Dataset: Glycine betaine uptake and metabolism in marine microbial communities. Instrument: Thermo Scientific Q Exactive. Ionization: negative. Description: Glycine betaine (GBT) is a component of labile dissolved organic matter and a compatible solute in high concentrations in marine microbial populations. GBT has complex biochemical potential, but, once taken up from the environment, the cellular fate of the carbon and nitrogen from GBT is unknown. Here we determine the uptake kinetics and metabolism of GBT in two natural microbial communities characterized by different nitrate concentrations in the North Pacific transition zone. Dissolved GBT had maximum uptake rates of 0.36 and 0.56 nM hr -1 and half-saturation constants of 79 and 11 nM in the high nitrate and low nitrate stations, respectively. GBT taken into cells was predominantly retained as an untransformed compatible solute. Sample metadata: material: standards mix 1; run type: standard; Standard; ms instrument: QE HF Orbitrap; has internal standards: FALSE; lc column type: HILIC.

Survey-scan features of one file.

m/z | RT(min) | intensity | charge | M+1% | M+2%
61.001 | 20.14 | 1.2e6 | - | - | -
74.993 | 20.27 | 1.9e6 | - | - | -
60.983 | 20.30 | 1.1e6 | - | - | -
60.983 | 20.36 | 9.9e5 | - | - | -
60.988 | 20.38 | 5.6e6 | - | - | -
109.040 | 20.41 | 2.8e6 | - | - | -
145.051 | 20.41 | 1.3e6 | - | - | -
136.051 | 20.41 | 1.1e6 | - | - | -
65.013 | 20.41 | 1.0e6 | - | - | -
60.967 | 20.42 | 1.5e6 | - | - | -
60.996 | 20.44 | 5.6e6 | - | - | -
106.040 | 20.49 | 5.9e6 | - | - | -
60.983 | 20.53 | 1.1e6 | - | - | -
94.979 | 20.60 | 9.8e5 | - | - | -
60.988 | 20.68 | 5.9e6 | - | - | -
60.983 | 20.68 | 1.3e6 | - | - | -
60.966 | 20.82 | 9.8e5 | - | - | -
60.967 | 20.85 | 1.7e6 | - | - | -
61.017 | 20.85 | 1.3e6 | - | - | -
61.001 | 20.87 | 1.0e6 | - | - | -
90.970 | 20.90 | 1.4e6 | - | - | -
61.001 | 20.90 | 1.2e6 | - | - | -
61.001 | 21.02 | 9.7e5 | - | - | -
106.040 | 21.07 | 8.0e6 | 1 | 6 | 1
107.035 | 21.07 | 3.3e6 | 1 | 3 | -
83.024 | 21.07 | 3.2e6 | - | - | -
109.040 | 21.07 | 3.1e6 | - | - | -
145.051 | 21.07 | 1.5e6 | - | - | -
132.056 | 21.07 | 1.4e6 | 1 | 10 | -
68.013 | 21.07 | 1.4e6 | - | - | -
65.013 | 21.07 | 1.4e6 | - | - | -
122.035 | 21.07 | 1.2e6 | - | - | -
136.051 | 21.07 | 1.2e6 | - | - | -
92.024 | 21.07 | 1.2e6 | - | - | -
148.051 | 21.07 | 1.1e6 | - | - | -
66.009 | 21.07 | 1.1e6 | - | - | -
60.967 | 21.17 | 1.2e6 | - | - | -
90.970 | 21.18 | 1.4e6 | - | - | -
74.993 | 21.23 | 2.1e6 | - | - | -
60.983 | 21.24 | 1.2e6 | - | - | -
60.983 | 21.28 | 1.1e6 | - | - | -
60.988 | 21.29 | 5.4e6 | - | - | -
60.967 | 21.37 | 1.3e6 | - | - | -
60.984 | 21.37 | 9.8e5 | - | - | -
74.993 | 21.40 | 2.2e6 | - | - | -
60.983 | 21.46 | 1.2e6 | - | - | -
90.970 | 21.50 | 1.4e6 | - | - | -
61.001 | 21.50 | 1.3e6 | - | - | -
94.003 | 21.54 | 1.2e6 | - | - | -
